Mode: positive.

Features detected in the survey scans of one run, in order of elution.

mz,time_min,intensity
628.528,17.28,5.2e1
716.621,17.28,5.0e1
362.907,17.28,4.3e1
677.606,17.28,4.2e1
709.629,17.28,3.4e1
569.544,17.28,3.4e1
558.466,17.28,3.1e1
401.920,17.28,2.7e1
514.490,17.28,2.4e1
511.456,17.28,2.3e1
616.524,17.28,8.8e1
650.604,17.28,8.4e1
603.523,17.28,5.1e1
600.492,17.28,5.0e1
399.295,17.28,4.3e1
720.666,17.28,3.9e1
627.511,17.28,3.6e1
637.365,17.28,1.5e1
744.660,17.29,2.6e1
518.426,17.29,2.5e1
664.613,17.30,8.1e1
554.523,17.30,7.6e1
605.526,17.30,6.1e1
702.628,17.30,5.8e1
553.509,17.30,5.3e1
623.394,17.30,5.1e1
522.471,17.30,4.7e1
535.456,17.30,3.5e1
736.660,17.30,2.9e1
575.356,17.30,2.3e1
934.464,17.30,1.6e1
597.566,17.31,4.2e1
730.647,17.31,3.9e1
615.520,17.31,3.9e1
760.692,17.31,2.9e1
669.544,17.31,2.4e1
802.728,17.31,1.6e1
660.589,17.32,8.0e1
670.582,17.32,4.6e1
583.542,17.32,3.9e1
528.508,17.32,2.9e1
740.637,17.32,2.5e1
619.556,17.33,5.1e1
661.580,17.33,5.0e1
551.495,17.33,4.5e1
686.465,17.33,2.9e1
631.537,17.34,6.2e1
589.501,17.34,5.4e1
572.469,17.34,3.9e1
811.437,17.34,3.1e1
555.526,17.34,2.9e1
612.608,17.34,2.5e1
484.454,17.34,2.2e1
701.489,17.34,1.5e1
562.486,17.34,7.4e1
605.534,17.34,6.4e1
548.477,17.34,5.7e1
560.476,17.34,5.2e1
521.449,17.34,3.1e1
215.125,17.34,2.8e1
102.135,17.34,2.5e1
681.652,17.34,2.1e1
822.469,17.35,9.1e1
646.575,17.35,8.8e1
676.614,17.35,7.9e1
550.500,17.35,7.2e1
603.516,17.35,4.9e1
558.457,17.35,3.2e1
494.439,17.35,3.0e1
726.624,17.35,2.7e1
766.643,17.35,2.3e1
605.853,17.35,2.3e1
610.582,17.36,8.4e1
644.547,17.36,8.0e1
534.467,17.36,5.1e1
583.553,17.36,3.7e1
561.477,17.36,3.4e1
691.637,17.36,3.2e1
533.451,17.36,3.1e1
687.610,17.36,2.6e1
339.329,17.36,2.6e1
702.825,17.36,2.3e1
500.486,17.36,2.2e1
537.880,17.36,2.0e1
733.684,17.36,1.9e1
619.544,17.37,5.9e1
574.491,17.37,4.8e1
129.991,17.37,4.7e1
668.552,17.37,4.3e1
563.496,17.37,4.3e1
728.647,17.37,4.1e1
532.434,17.37,3.7e1
675.600,17.37,3.5e1
699.587,17.37,2.8e1
519.434,17.37,2.5e1
556.426,17.37,1.8e1
692.631,17.38,6.8e1
686.592,17.38,5.8e1
586.492,17.38,4.0e1
698.601,17.38,3.9e1
455.287,17.38,3.6e1
229.137,17.38,3.6e1
443.301,17.38,2.8e1
715.623,17.38,2.7e1
508.908,17.38,2.6e1
401.917,17.38,2.5e1
497.448,17.38,2.4e1
102.090,17.38,1.8e1
490.399,17.38,1.7e1
563.485,17.39,4.8e1
643.527,17.39,4.4e1
717.638,17.39,3.6e1
215.118,17.39,3.0e1
584.460,17.39,2.5e1
301.143,17.39,1.7e1
538.493,17.39,8.8e1
602.516,17.39,6.7e1
352.338,17.39,5.6e1
656.558,17.39,5.2e1
714.635,17.39,4.3e1
659.584,17.39,3.3e1
712.605,17.39,3.3e1
568.535,17.40,8.3e1
605.519,17.40,6.5e1
635.579,17.40,6.1e1
565.510,17.40,5.9e1
628.532,17.40,5.7e1
629.524,17.40,4.3e1
520.446,17.40,3.6e1
893.404,17.40,2.5e1
579.512,17.41,6.9e1
615.508,17.41,5.0e1
480.421,17.41,1.9e1
702.633,17.42,5.5e1
732.674,17.42,3.0e1
630.528,17.43,8.4e1
660.590,17.43,7.6e1
619.554,17.43,5.6e1
522.458,17.43,4.9e1
589.504,17.43,4.6e1
590.519,17.44,8.7e1
1001.395,17.44,6.4e1
600.499,17.44,4.9e1
525.471,17.44,3.1e1
521.454,17.44,2.5e1
484.449,17.44,2.3e1
509.450,17.44,2.1e1
596.441,17.44,1.7e1
707.345,17.45,6.3e1
1221.642,17.45,6.2e1
637.592,17.45,5.9e1
805.399,17.45,5.9e1
686.460,17.45,4.4e1
665.300,17.45,3.7e1
934.405,17.45,2.6e1
498.467,17.45,2.3e1
727.607,17.45,2.1e1
847.544,17.45,1.7e1
632.570,17.45,7.6e1
616.521,17.45,7.5e1
678.635,17.45,6.7e1
623.577,17.45,6.7e1
726.385,17.45,6.5e1
725.351,17.45,6.5e1
144.984,17.45,5.4e1
548.472,17.45,5.1e1
560.482,17.45,5.0e1
700.616,17.45,4.1e1
146.981,17.45,2.4e1
713.622,17.45,1.7e1
550.488,17.46,7.4e1
510.458,17.46,3.6e1
669.571,17.46,2.8e1
530.427,17.46,2.4e1
644.549,17.47,8.2e1
595.549,17.47,6.3e1
577.509,17.47,5.0e1
728.651,17.47,2.6e1
650.598,17.48,8.3e1
664.617,17.48,8.3e1
589.486,17.48,4.7e1
961.496,17.48,4.1e1
506.437,17.48,2.4e1
566.843,17.48,2.3e1
421.303,17.48,2.0e1
513.486,17.48,1.9e1
660.598,17.49,8.4e1
588.502,17.49,6.6e1
567.534,17.49,4.7e1
959.474,17.49,3.3e1
557.431,17.49,2.4e1
490.408,17.49,1.7e1
536.480,17.50,7.1e1
652.607,17.50,6.9e1
562.486,17.50,6.6e1
631.545,17.50,5.4e1
565.506,17.50,5.3e1
601.493,17.50,5.0e1
586.491,17.50,4.9e1
716.638,17.50,4.8e1
